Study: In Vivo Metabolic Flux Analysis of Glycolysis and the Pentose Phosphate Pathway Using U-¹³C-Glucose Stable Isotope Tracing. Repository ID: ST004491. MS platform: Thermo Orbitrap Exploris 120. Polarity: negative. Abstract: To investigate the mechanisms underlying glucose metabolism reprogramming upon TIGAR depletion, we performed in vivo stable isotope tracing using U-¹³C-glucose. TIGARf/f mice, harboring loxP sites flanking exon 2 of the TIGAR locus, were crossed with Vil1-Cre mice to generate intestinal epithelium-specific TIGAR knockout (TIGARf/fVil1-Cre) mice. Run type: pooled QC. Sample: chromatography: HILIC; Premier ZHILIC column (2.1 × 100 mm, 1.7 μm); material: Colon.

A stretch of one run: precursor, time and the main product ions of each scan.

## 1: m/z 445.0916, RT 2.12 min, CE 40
mz,rel. int.
201.0716,3798
201.9924,617
202.0540,425
202.0788,9999
203.0869,9579
250.0130,961
385.0707,410

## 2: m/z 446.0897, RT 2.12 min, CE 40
mz,rel. int.
85.9448,803
201.0716,3840
202.0788,9999
203.0867,9486
203.1113,419
405.0825,518

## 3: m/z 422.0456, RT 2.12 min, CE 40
mz,rel. int.
119.9057,1882
121.9217,616
165.9110,1861
201.0716,3257
202.0788,9999
203.0868,9691
210.9613,884
256.9662,1793
274.9776,1047

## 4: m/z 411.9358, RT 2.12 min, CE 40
mz,rel. int.
59.0139,1527
201.0718,3918
202.0788,9872
203.0865,9999
235.9746,679

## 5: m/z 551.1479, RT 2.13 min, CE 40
mz,rel. int.
85.9446,1080
147.0452,409
164.0719,707
201.0717,3381
202.0788,9091
203.0867,9999
249.0089,698
386.0708,672
404.0768,898

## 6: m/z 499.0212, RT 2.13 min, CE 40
mz,rel. int.
59.0140,512
201.0714,3662
202.0788,9999
203.0871,9237
217.0042,458
322.0621,725

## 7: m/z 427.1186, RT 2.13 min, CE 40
mz,rel. int.
116.9288,422
147.0454,826
164.0716,1313
201.0718,3554
202.0788,9999
203.0869,9833
427.1197,1372

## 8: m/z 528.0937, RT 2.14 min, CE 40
mz,rel. int.
201.0247,476
201.0720,3210
202.0543,407
202.0788,9999
203.0870,9286
203.1114,439
404.0787,496

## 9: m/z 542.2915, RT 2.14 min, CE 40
mz,rel. int.
201.0717,3330
202.0788,9999
203.0866,9252
542.2886,926

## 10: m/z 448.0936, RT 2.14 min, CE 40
mz,rel. int.
61.9883,1028
108.9344,440
201.0713,3733
202.0788,9999
203.0869,9398
346.8731,404

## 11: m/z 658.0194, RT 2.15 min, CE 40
mz,rel. int.
201.0714,3203
202.0788,9999
203.0870,9779

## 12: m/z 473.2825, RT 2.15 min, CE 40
mz,rel. int.
201.0713,3305
202.0788,9999
203.0870,7821
473.2829,1581

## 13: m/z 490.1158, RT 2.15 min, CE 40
mz,rel. int.
201.0723,2971
202.0788,9999
203.0871,8437
325.0384,937

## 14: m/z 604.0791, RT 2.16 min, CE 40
mz,rel. int.
201.0715,4096
201.0932,400
202.0788,9999
203.0869,9716
322.0615,515

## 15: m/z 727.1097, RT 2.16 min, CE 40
mz,rel. int.
201.0717,3012
202.0788,9999
202.1030,592
203.0868,8666

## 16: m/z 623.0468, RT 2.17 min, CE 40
mz,rel. int.
201.0716,3342
202.0788,9999
203.0867,9076

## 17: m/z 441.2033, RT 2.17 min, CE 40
mz,rel. int.
201.0718,2488
202.0788,7904
203.0868,6742
254.1541,1210
294.1488,418
348.1967,408
384.1340,428
441.2018,9999

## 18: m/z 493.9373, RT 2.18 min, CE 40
mz,rel. int.
201.0719,2995
202.0788,9999
203.0868,9618

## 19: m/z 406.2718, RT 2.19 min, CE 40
mz,rel. int.
80.9653,1512
201.0714,3244
202.0788,9999
203.0870,8930
406.2710,437

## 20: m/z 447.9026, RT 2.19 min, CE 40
mz,rel. int.
201.0714,2780
202.0533,457
202.0788,9999
203.0868,8905
203.1108,417
346.8707,483

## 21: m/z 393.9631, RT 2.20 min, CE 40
mz,rel. int.
59.0139,2600
174.9926,823
201.0718,3188
202.0788,9999
203.0872,8520
217.0031,3232

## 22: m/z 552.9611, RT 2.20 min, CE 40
mz,rel. int.
201.0715,4118
202.0788,9999
202.1031,519
203.0868,9496

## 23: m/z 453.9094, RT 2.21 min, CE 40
mz,rel. int.
201.0719,3261
202.0541,475
202.0788,9999
203.0870,9540

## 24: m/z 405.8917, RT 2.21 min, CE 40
mz,rel. int.
80.9651,4238
201.0713,2593
202.0788,9999
203.0867,9125

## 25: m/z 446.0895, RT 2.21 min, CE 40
mz,rel. int.
85.9449,503
201.0267,550
201.0716,4101
202.0788,9999
203.0870,9242

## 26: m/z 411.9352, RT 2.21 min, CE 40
mz,rel. int.
59.0139,2578
201.0710,3808
202.0788,9999
203.0870,9701
235.9749,566

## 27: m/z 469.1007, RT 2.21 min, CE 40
mz,rel. int.
201.0720,3010
202.0788,9999
203.0869,8451

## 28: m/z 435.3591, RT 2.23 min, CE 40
mz,rel. int.
201.0720,3242
202.0788,9999
203.0871,8974
435.3600,879

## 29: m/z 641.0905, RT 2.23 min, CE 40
mz,rel. int.
201.0717,3547
202.0788,9999
203.0873,8158

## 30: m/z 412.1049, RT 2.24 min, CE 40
mz,rel. int.
59.0140,922
85.9447,794
201.0716,3881
202.0788,9999
203.0870,9115
235.9734,410

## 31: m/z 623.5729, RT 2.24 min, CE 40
mz,rel. int.
59.0140,1359
201.0718,3774
202.0788,9931
203.0869,9999

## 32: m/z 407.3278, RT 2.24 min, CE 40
mz,rel. int.
201.0716,2795
202.0788,9999
203.0869,8710

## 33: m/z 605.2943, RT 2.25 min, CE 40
mz,rel. int.
201.0712,3427
202.0788,9999
203.0868,9472

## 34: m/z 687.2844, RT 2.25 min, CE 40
mz,rel. int.
59.0138,539
201.0713,3603
202.0788,9999
203.0869,8388
606.7489,476

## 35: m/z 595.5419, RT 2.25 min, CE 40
mz,rel. int.
59.0142,594
130.0886,418
201.0711,2898
202.0788,9999
203.0867,9604

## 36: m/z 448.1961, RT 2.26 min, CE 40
mz,rel. int.
85.9447,711
103.9315,500
130.0873,9501
140.9997,727
187.0051,1701
189.0204,8290
189.0412,552
201.0714,3091
202.0788,9999
203.0865,8861
205.0152,2336
207.0306,2235
215.0240,771
233.0086,422
318.1003,2575
336.1098,9403

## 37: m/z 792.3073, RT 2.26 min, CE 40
mz,rel. int.
130.0876,659
201.0714,3466
202.0788,9999
203.0869,9589

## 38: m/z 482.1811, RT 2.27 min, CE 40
mz,rel. int.
85.9450,529
130.0877,625
189.0193,448
201.0717,3174
202.0788,9999
203.0871,8222
370.0941,635

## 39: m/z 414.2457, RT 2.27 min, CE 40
mz,rel. int.
59.0140,437
130.0874,4719
201.0711,3388
202.0788,9999
203.0867,8920
414.2461,3698

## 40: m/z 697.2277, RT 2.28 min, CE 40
mz,rel. int.
189.0209,520
201.0715,3361
202.0788,9999
203.0868,9389

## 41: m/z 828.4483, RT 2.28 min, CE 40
mz,rel. int.
201.0717,3479
202.0788,9579
203.0868,9999

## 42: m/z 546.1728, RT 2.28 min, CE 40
mz,rel. int.
201.0719,3730
202.0788,9999
203.0870,9291

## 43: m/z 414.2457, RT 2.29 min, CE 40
mz,rel. int.
130.0877,477
201.0716,2998
202.0788,9999
203.0868,8554

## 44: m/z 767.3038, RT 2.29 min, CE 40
mz,rel. int.
130.0880,424
189.0204,430
201.0713,3103
202.0788,9999
203.0869,9350
449.1958,585

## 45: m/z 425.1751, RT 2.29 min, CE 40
mz,rel. int.
130.0876,1005
201.0714,3547
202.0788,9999
203.0868,9735
343.1723,981

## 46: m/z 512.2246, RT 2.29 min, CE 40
mz,rel. int.
130.0874,471
201.0714,3264
202.0788,9999
203.0866,9911
430.2250,433

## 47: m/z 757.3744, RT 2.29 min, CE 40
mz,rel. int.
201.0715,3720
202.0788,9999
203.0867,9340

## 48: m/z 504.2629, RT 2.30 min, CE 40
mz,rel. int.
119.0172,500
201.0712,2983
202.0788,9999
203.0869,9350
504.2650,1095

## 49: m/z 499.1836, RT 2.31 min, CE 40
mz,rel. int.
201.0717,3134
202.0788,9999
203.0868,9398
335.1168,696

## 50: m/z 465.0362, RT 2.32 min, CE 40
mz,rel. int.
201.0714,3381
202.0788,9999
203.0869,8476

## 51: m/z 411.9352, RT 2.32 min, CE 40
mz,rel. int.
59.0139,1097
201.0716,3056
202.0788,9999
203.0871,8993
235.9744,441
